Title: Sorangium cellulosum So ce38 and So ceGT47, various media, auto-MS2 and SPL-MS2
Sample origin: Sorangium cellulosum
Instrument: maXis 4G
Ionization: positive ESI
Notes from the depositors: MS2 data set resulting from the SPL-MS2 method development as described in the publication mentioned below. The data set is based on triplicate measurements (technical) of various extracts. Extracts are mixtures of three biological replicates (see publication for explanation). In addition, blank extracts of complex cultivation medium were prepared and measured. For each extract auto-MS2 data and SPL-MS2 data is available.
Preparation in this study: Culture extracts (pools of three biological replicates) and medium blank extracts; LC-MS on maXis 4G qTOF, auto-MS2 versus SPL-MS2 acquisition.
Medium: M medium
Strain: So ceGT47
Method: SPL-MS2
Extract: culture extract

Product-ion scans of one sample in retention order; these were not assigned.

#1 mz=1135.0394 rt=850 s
m/z, rel_int
250.1271, 4
354.1877, 4
560.3190, 6
578.3287, 13
579.3311, 8
596.3394, 100
597.3419, 42
598.3417, 11
599.3406, 5
614.3496, 63
615.3538, 26
616.3517, 11
632.3619, 15
633.3658, 6

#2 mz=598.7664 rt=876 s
m/z, rel_int
250.1262, 100
251.1291, 23
267.1277, 9
268.1365, 50
269.1375, 11
278.1203, 27
354.1871, 10
426.2088, 44
444.2183, 75
445.2213, 33
446.2234, 11
562.3287, 10
580.3411, 53
581.3454, 12

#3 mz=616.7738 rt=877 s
m/z, rel_int
250.1262, 92
251.1293, 15
266.1195, 13
268.1363, 26
278.1207, 19
426.2085, 40
427.2109, 11
444.2195, 100
445.2224, 33
446.2210, 10
562.3328, 10
580.3439, 25
598.3552, 72
599.3580, 30

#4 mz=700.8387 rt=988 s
m/z, rel_int
279.2681, 6
306.2788, 7
438.2968, 6
540.5115, 9
558.5231, 12
559.5066, 100
560.5089, 40
561.5134, 14
632.7087, 6
636.5298, 6
660.5304, 16
661.5331, 10

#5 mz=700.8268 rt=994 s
m/z, rel_int
261.2563, 9
306.2794, 13
339.3264, 10
559.5068, 100
560.5114, 42
561.5156, 9
636.5319, 10
660.5287, 19
661.5362, 9
662.5383, 7
688.5294, 7

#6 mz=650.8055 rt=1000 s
m/z, rel_int
268.2628, 9
383.2525, 6
455.8002, 5
495.4762, 7
496.4826, 5
509.4917, 100
510.4943, 37
511.4968, 13
636.5292, 5

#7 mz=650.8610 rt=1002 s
m/z, rel_int
268.2643, 13
313.1651, 10
331.1816, 5
383.2562, 6
384.2584, 4
495.4792, 5
509.4912, 100
510.4946, 32
511.4974, 16

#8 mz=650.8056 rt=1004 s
m/z, rel_int
257.2448, 6
268.2658, 7
311.1661, 5
313.1670, 18
314.1686, 5
315.1643, 5
495.4766, 6
509.4920, 100
510.4958, 35
511.4985, 5

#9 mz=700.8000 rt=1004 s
m/z, rel_int
279.2669, 10
304.3006, 4
306.2791, 9
395.2514, 4
509.4891, 9
540.5156, 4
542.5239, 6
558.5266, 6
559.5076, 100
560.5117, 41
561.5131, 6

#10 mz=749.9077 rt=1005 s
m/z, rel_int
309.2202, 13
459.2715, 26
559.5017, 12
588.5278, 16
599.4783, 100
600.4833, 59
601.4893, 25
602.4968, 12
634.5198, 13
636.5286, 15
650.5071, 16
651.5132, 16
660.5331, 59
661.5323, 20

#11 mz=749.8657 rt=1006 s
m/z, rel_int
588.4929, 21
588.5345, 31
597.4125, 21
599.4762, 100
600.4821, 79
601.4933, 28
636.5022, 22
650.5114, 38
651.5063, 34
660.5327, 72
661.5376, 39
662.5319, 24
700.5274, 21
729.5525, 36

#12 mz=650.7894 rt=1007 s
m/z, rel_int
211.2432, 4
268.2640, 9
283.2628, 5
313.1674, 8
314.1694, 5
396.7601, 7
495.4785, 5
509.4919, 100
510.4943, 43
511.4980, 9

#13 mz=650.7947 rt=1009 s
m/z, rel_int
268.2634, 7
495.4735, 5
509.4917, 100
510.4943, 40
511.4984, 11

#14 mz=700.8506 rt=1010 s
m/z, rel_int
261.2572, 5
279.2674, 12
306.2759, 6
509.4902, 17
510.4942, 8
558.5210, 8
559.5079, 100
559.5873, 6
560.5103, 33
561.5126, 11

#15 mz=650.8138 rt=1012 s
m/z, rel_int
268.2627, 11
509.4919, 100
510.4953, 43
511.4988, 9

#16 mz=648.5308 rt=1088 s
m/z, rel_int
207.2091, 5
268.2626, 9
269.2798, 6
383.2544, 6
507.4782, 5
509.4913, 100
510.4954, 37
511.4939, 5
605.4911, 11
622.5134, 19
623.5187, 11
624.5184, 5
636.5332, 7
648.5320, 5

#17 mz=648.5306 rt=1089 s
m/z, rel_int
211.2410, 7
268.2654, 10
269.2820, 8
426.2950, 5
495.4692, 6
509.4916, 100
510.4942, 46
602.4606, 8
605.4873, 12
606.4934, 6
622.5176, 28
623.5192, 10
624.5284, 5

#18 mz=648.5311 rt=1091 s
m/z, rel_int
249.2545, 7
268.2609, 10
269.2836, 17
279.1597, 8
285.2784, 9
383.2564, 11
391.2871, 12
509.4919, 100
510.4948, 34
605.4894, 11
606.4968, 8
622.5159, 33
623.5200, 14
648.5317, 8

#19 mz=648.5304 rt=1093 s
m/z, rel_int
268.2645, 8
269.2841, 15
279.2665, 8
391.2776, 7
509.4908, 100
510.4949, 39
511.4945, 6
602.4550, 7
605.4884, 15
606.4902, 5
622.5165, 32
623.5165, 14
629.4767, 5
648.5305, 11

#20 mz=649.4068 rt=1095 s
m/z, rel_int
268.2601, 8
269.2841, 15
285.2777, 13
361.2359, 7
383.2534, 10
395.2529, 6
509.4914, 100
510.4957, 35
511.5014, 11
605.4905, 23
606.4883, 10
622.5142, 42
623.5201, 20
624.5193, 7

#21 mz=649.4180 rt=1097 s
m/z, rel_int
268.2627, 18
269.2839, 18
270.2877, 8
279.2718, 9
365.2462, 6
383.2555, 11
509.4917, 100
510.4955, 32
511.4980, 12
605.4868, 16
606.4983, 7
622.5167, 35
623.5187, 13

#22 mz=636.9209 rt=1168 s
m/z, rel_int
241.2532, 8
269.2842, 100
270.2874, 30
285.2791, 37
286.2851, 9
337.2719, 26
365.2454, 10
383.2546, 17
384.2565, 10
495.5117, 8
593.4893, 59
594.4908, 24
599.5059, 8
622.5148, 9

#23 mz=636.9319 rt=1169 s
m/z, rel_int
180.0418, 9
211.2449, 9
241.2515, 15
269.2845, 100
270.2866, 31
285.2784, 25
337.2724, 14
338.2791, 10
365.2428, 9
383.2544, 21
495.4737, 9
495.5107, 13
593.4887, 75
594.4915, 26

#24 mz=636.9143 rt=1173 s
m/z, rel_int
241.2525, 7
267.2666, 6
269.2838, 100
270.2869, 29
285.2784, 33
337.2722, 15
338.2745, 9
383.2550, 29
384.2602, 11
495.5103, 12
496.5146, 8
593.4881, 58
594.4937, 14
622.5123, 6

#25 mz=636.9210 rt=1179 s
m/z, rel_int
211.2422, 9
267.2701, 5
269.2839, 100
270.2877, 24
271.2927, 5
285.2794, 26
313.2740, 6
365.2444, 8
367.2491, 9
383.2546, 21
495.5124, 8
593.4878, 49
594.4936, 31
595.4957, 8

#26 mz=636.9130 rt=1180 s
m/z, rel_int
211.2430, 8
267.2671, 6
269.2841, 100
270.2882, 25
285.2795, 32
286.2819, 8
293.2111, 6
365.2442, 8
383.2555, 20
384.2584, 10
495.5101, 8
496.5182, 7
593.4877, 59
594.4933, 29

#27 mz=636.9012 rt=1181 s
m/z, rel_int
211.2427, 10
241.2538, 7
269.2845, 100
270.2877, 25
285.2793, 25
286.2824, 11
365.2423, 13
383.2547, 19
384.2581, 7
495.5130, 7
496.5151, 6
593.4894, 71
594.4935, 26
595.4970, 9

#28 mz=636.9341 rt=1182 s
m/z, rel_int
211.2437, 8
241.2534, 7
269.2840, 100
270.2873, 29
285.2786, 36
286.2814, 11
365.2425, 10
383.2564, 25
384.2576, 8
495.5146, 10
593.4894, 92
594.4926, 37
595.4996, 6
622.5170, 9

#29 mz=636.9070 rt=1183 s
m/z, rel_int
211.2421, 5
269.2840, 100
270.2870, 38
285.2795, 26
286.2806, 8
365.2453, 14
366.2457, 5
383.2550, 25
384.2599, 9
495.5099, 6
496.5157, 5
593.4899, 64
594.4925, 25
595.4943, 5

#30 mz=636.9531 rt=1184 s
m/z, rel_int
180.0426, 6
211.2425, 15
269.2840, 100
270.2876, 24
285.2785, 33
286.2809, 11
365.2444, 11
366.2485, 5
383.2547, 32
495.5111, 14
593.4888, 63
594.4926, 29
595.4966, 8
622.5198, 6

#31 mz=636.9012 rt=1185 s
m/z, rel_int
180.0407, 8
211.2410, 9
241.2532, 11
269.2838, 100
270.2875, 20
285.2787, 28
286.2823, 9
365.2434, 9
383.2549, 31
495.5131, 8
496.5178, 4
593.4886, 60
594.4930, 27
622.5126, 5

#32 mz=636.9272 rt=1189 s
m/z, rel_int
211.2418, 17
241.2522, 7
269.2844, 100
270.2867, 27
285.2783, 38
286.2822, 9
383.2552, 21
384.2607, 9
495.5125, 7
496.5157, 8
593.4891, 58
594.4924, 25
595.4967, 9
622.5159, 6

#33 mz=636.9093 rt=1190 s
m/z, rel_int
173.0206, 4
211.2435, 7
241.2530, 9
267.2672, 5
269.2839, 100
270.2878, 16
285.2782, 29
365.2441, 11
383.2550, 15
384.2600, 8
495.5109, 10
593.4902, 57
594.4918, 17
595.4963, 5

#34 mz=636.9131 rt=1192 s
m/z, rel_int
211.2438, 5
267.2696, 5
269.2840, 100
270.2875, 31
285.2791, 42
286.2837, 6
365.2449, 10
383.2555, 23
493.4606, 7
494.4644, 6
495.5117, 10
496.5197, 6
593.4882, 66
594.4917, 28

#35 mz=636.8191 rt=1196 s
m/z, rel_int
180.0405, 8
211.2431, 18
269.2836, 100
270.2870, 34
285.2787, 37
286.2808, 7
365.2450, 12
383.2549, 25
493.4612, 18
495.5142, 13
496.5150, 7
593.4897, 75
594.4922, 30
595.4926, 8

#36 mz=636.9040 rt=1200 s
m/z, rel_int
211.2421, 6
241.2544, 8
269.2838, 100
270.2870, 17
285.2805, 32
286.2827, 5
365.2460, 12
383.2535, 22
493.4617, 18
494.4626, 7
495.5106, 14
496.5188, 6
593.4881, 74
594.4917, 27

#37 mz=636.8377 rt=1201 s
m/z, rel_int
241.2510, 11
269.2841, 100
270.2862, 27
285.2791, 37
286.2814, 7
365.2457, 11
383.2551, 23
384.2600, 8
493.4579, 14
494.4608, 12
495.5110, 8
593.4886, 69
594.4922, 26
595.4949, 8

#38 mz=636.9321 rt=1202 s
m/z, rel_int
173.0221, 5
211.2405, 8
269.2840, 100
270.2866, 14
285.2793, 20
286.2835, 5
365.2447, 5
383.2532, 20
493.4605, 8
494.4641, 7
495.5142, 8
593.4886, 65
594.4910, 24
595.4960, 6

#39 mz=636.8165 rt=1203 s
m/z, rel_int
211.2425, 15
241.2513, 10
269.2838, 100
270.2880, 26
285.2786, 36
286.2824, 8
365.2455, 10
383.2549, 21
493.4608, 17
494.4628, 11
496.5143, 8
593.4891, 54
594.4912, 27
595.4932, 10

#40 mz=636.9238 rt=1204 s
m/z, rel_int
227.2369, 7
241.2540, 6
269.2839, 100
270.2865, 16
285.2778, 41
286.2830, 6
365.2460, 8
383.2545, 25
493.4608, 8
494.4638, 8
495.5133, 13
593.4889, 64
594.4949, 32
595.4908, 8

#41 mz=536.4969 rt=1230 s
m/z, rel_int
221.0848, 11
281.0505, 100
282.0528, 31
283.0490, 20
299.0602, 20
300.0608, 9
326.9659, 27
327.9643, 9
341.0165, 26
342.0172, 9
359.0250, 14
415.0363, 44
416.0349, 15
417.0327, 9
